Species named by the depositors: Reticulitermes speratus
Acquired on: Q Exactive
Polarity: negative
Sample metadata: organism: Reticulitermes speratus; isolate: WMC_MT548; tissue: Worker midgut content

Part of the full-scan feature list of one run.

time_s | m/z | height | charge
1371 | 368.8888 | 1.6e4 | -
1371 | 469.8658 | 1.4e4 | -
1373 | 349.9441 | 1.6e4 | -
1373 | 657.2556 | 1.3e4 | -
1374 | 370.9309 | 1.6e4 | -
1376 | 524.8481 | 2.9e4 | -
1377 | 378.9808 | 1.3e4 | -
1379 | 601.7927 | 1.4e4 | -
1383 | 333.8946 | 1.6e4 | -
1383 | 502.8575 | 1.5e4 | -
1383 | 421.8417 | 1.4e4 | -
1383 | 364.8683 | 1.3e4 | -
1384 | 475.8110 | 1.5e4 | -
1384 | 473.8354 | 1.4e4 | -
1384 | 243.9465 | 1.4e4 | -
1384 | 480.8517 | 1.4e4 | -
1384 | 434.8717 | 1.3e4 | -
1386 | 416.8319 | 1.4e4 | -
1391 | 453.8818 | 1.5e4 | -
1391 | 488.8782 | 1.3e4 | -
1398 | 620.4288 | 1.7e4 | -
1398 | 485.8385 | 1.3e4 | -
1400 | 379.8658 | 1.6e4 | -
1400 | 376.8907 | 1.5e4 | -
1401 | 428.8377 | 1.5e4 | -
1405 | 556.8142 | 1.4e4 | -
1405 | 343.1237 | 1.4e4 | -
1405 | 505.8338 | 1.3e4 | -
1406 | 468.8951 | 1.6e4 | -
1406 | 489.8276 | 1.5e4 | -
1406 | 290.9337 | 1.4e4 | -
1406 | 344.9786 | 1.3e4 | -
1406 | 371.8494 | 1.3e4 | -
1410 | 660.7084 | 1.7e4 | -
1410 | 295.0430 | 1.4e4 | -
1411 | 505.8011 | 1.6e4 | -
1411 | 265.8505 | 1.4e4 | -
1412 | 393.8930 | 2.1e4 | -
1412 | 429.8762 | 1.4e4 | -
1412 | 424.9098 | 1.3e4 | -
1414 | 442.8332 | 1.4e4 | -
1418 | 677.4506 | 2.3e4 | -
1421 | 533.8062 | 1.7e4 | -
1421 | 437.8463 | 1.5e4 | -
1422 | 550.7976 | 1.6e4 | -
1422 | 344.9785 | 1.4e4 | -
1424 | 392.8689 | 1.5e4 | -
1426 | 453.2702 | 2.4e4 | -
1426 | 339.0690 | 1.4e4 | -
1426 | 296.9474 | 1.3e4 | -
1427 | 601.7937 | 1.3e4 | -
1429 | 270.9002 | 3.3e4 | -
1429 | 302.9429 | 1.8e4 | -
1430 | 669.4576 | 2.8e4 | 1
1432 | 343.1239 | 1.7e4 | -
1434 | 453.8823 | 1.6e4 | -
1434 | 340.9162 | 1.4e4 | -
1434 | 566.7717 | 1.4e4 | -
1437 | 260.9319 | 1.8e4 | -
1437 | 300.9194 | 1.3e4 | -
1439 | 424.9104 | 1.4e4 | -
1440 | 278.9023 | 2.4e4 | -
1440 | 370.9306 | 1.9e4 | -
1440 | 404.8470 | 1.5e4 | -
1440 | 364.8689 | 1.4e4 | -
1440 | 447.9228 | 1.4e4 | -
1440 | 226.9269 | 1.3e4 | -
1443 | 325.9060 | 2.6e4 | -
1443 | 346.8894 | 1.9e4 | -
1443 | 453.8211 | 1.8e4 | -
1443 | 316.8752 | 1.6e4 | -
1445 | 598.8534 | 1.3e4 | -
1446 | 409.9555 | 1.6e4 | -
1446 | 440.9110 | 1.5e4 | -
1448 | 446.9046 | 1.9e4 | -
1448 | 340.9067 | 1.4e4 | -
1451 | 286.8740 | 1.7e4 | -
1452 | 592.8357 | 1.9e4 | -
1456 | 384.8835 | 2.0e4 | -
1457 | 585.8195 | 1.6e4 | -
1459 | 447.9227 | 1.7e4 | -
1460 | 399.8538 | 1.4e4 | -
1464 | 247.9828 | 3.3e4 | -
1464 | 432.8198 | 1.7e4 | -
1464 | 451.8672 | 1.3e4 | -
1465 | 434.8719 | 1.4e4 | -
1467 | 449.8453 | 2.9e4 | -
1467 | 484.8694 | 1.8e4 | -
1467 | 432.8552 | 1.6e4 | -
1474 | 341.8799 | 2.1e4 | -
1474 | 421.8418 | 2.1e4 | -
1474 | 507.7988 | 1.6e4 | -
1474 | 409.0357 | 1.3e4 | -
1475 | 562.8134 | 2.2e4 | -
1477 | 543.4290 | 1.6e4 | -
1477 | 518.2354 | 1.5e4 | -
1477 | 286.8647 | 1.3e4 | -
1477 | 343.0447 | 1.3e4 | -
1479 | 348.8695 | 1.5e4 | -
1479 | 434.1642 | 1.4e4 | -
1480 | 254.9054 | 1.3e4 | -
1482 | 500.8435 | 1.5e4 | -
1483 | 358.9209 | 3.1e4 | -
1483 | 396.8896 | 2.0e4 | -
1483 | 466.3891 | 1.4e4 | -
1483 | 492.8048 | 1.3e4 | -
1485 | 238.9313 | 1.4e4 | -
1485 | 411.8814 | 1.4e4 | -
1485 | 306.9184 | 1.3e4 | -
1486 | 354.9570 | 2.3e4 | -
1486 | 307.8899 | 1.7e4 | -
1487 | 439.8873 | 3.1e4 | -
1487 | 508.8734 | 2.1e4 | -
1487 | 385.8949 | 1.3e4 | -
1489 | 353.8554 | 1.8e4 | -
1489 | 634.7596 | 1.8e4 | -
1489 | 550.7975 | 1.8e4 | -
1489 | 264.0298 | 1.6e4 | -
1491 | 335.8616 | 1.8e4 | -
1491 | 459.8049 | 1.6e4 | -
1491 | 480.9891 | 1.5e4 | -
1493 | 572.7892 | 1.9e4 | -
1493 | 521.8098 | 1.6e4 | -
1493 | 432.8550 | 1.3e4 | -
1494 | 445.8316 | 1.6e4 | -
1496 | 543.7995 | 1.3e4 | -
1496 | 434.8927 | 1.3e4 | -
1498 | 468.8955 | 1.6e4 | -
1498 | 488.8783 | 1.4e4 | -
1498 | 371.8493 | 1.3e4 | -
1499 | 505.8011 | 1.8e4 | -
1499 | 364.8688 | 1.6e4 | -
1501 | 357.0607 | 1.5e4 | -
1501 | 355.1007 | 1.4e4 | -
1503 | 416.8320 | 1.5e4 | -
1506 | 562.8136 | 1.6e4 | -
1509 | 435.8932 | 1.7e4 | -
1511 | 438.9175 | 2.0e4 | -
1511 | 485.8383 | 1.3e4 | -
1513 | 309.8564 | 3.8e4 | -
1513 | 348.8588 | 3.5e4 | -
1513 | 236.9291 | 2.6e4 | -
1513 | 252.9159 | 2.0e4 | -
1513 | 660.7086 | 1.8e4 | -
1513 | 361.9704 | 1.4e4 | -
1513 | 489.8279 | 1.4e4 | -
1513 | 601.7937 | 1.3e4 | -
1513 | 266.9681 | 1.3e4 | -
1515 | 333.8948 | 1.6e4 | -
1515 | 475.8108 | 1.5e4 | -
1516 | 375.8773 | 2.3e4 | -
1518 | 294.8848 | 1.4e4 | -
1518 | 487.8100 | 1.3e4 | -
1520 | 608.8101 | 1.4e4 | -
1523 | 434.1643 | 1.4e4 | -
1523 | 248.9177 | 1.4e4 | -
1526 | 325.8621 | 1.4e4 | -
1527 | 533.8065 | 2.0e4 | -
1527 | 338.8581 | 1.3e4 | -
1529 | 273.8811 | 1.5e4 | -
1531 | 261.8508 | 2.5e4 | -
1531 | 311.8514 | 1.4e4 | -
1531 | 519.8294 | 1.4e4 | -
1533 | 459.8740 | 1.4e4 | -
1535 | 356.9222 | 1.8e4 | -
1535 | 306.9185 | 1.7e4 | -
1535 | 450.8666 | 1.3e4 | -
1538 | 376.8898 | 1.3e4 | -
1540 | 495.2204 | 2.8e4 | -
1540 | 494.4208 | 2.7e4 | -
1544 | 431.9959 | 1.3e4 | -
1546 | 344.9786 | 1.5e4 | -
1548 | 495.8434 | 1.5e4 | -
1550 | 567.4732 | 2.3e4 | 1
1550 | 453.8823 | 1.6e4 | -
1550 | 428.8383 | 1.4e4 | -
1550 | 376.8915 | 1.4e4 | -
1550 | 424.9102 | 1.4e4 | -
1553 | 427.8570 | 2.0e4 | -
1553 | 508.2066 | 1.4e4 | -
1555 | 518.2355 | 2.1e4 | -
1555 | 490.2857 | 1.5e4 | -
1559 | 384.9346 | 1.4e4 | -
1561 | 550.7975 | 1.5e4 | -
1565 | 337.8618 | 1.4e4 | -
1565 | 443.8643 | 1.3e4 | -
1567 | 475.8112 | 1.6e4 | -
1569 | 411.8815 | 1.5e4 | -
1569 | 608.8099 | 1.5e4 | -
1570 | 311.8514 | 1.6e4 | -
1570 | 492.8050 | 1.3e4 | -
1570 | 480.8516 | 1.3e4 | -
1571 | 508.8737 | 2.0e4 | -
1571 | 607.2461 | 1.5e4 | -
1571 | 424.9099 | 1.5e4 | -
1573 | 335.8616 | 1.9e4 | -
1573 | 601.7934 | 1.5e4 | -
1573 | 487.8105 | 1.4e4 | -
1573 | 488.8787 | 1.3e4 | -
1574 | 257.9593 | 1.6e4 | -
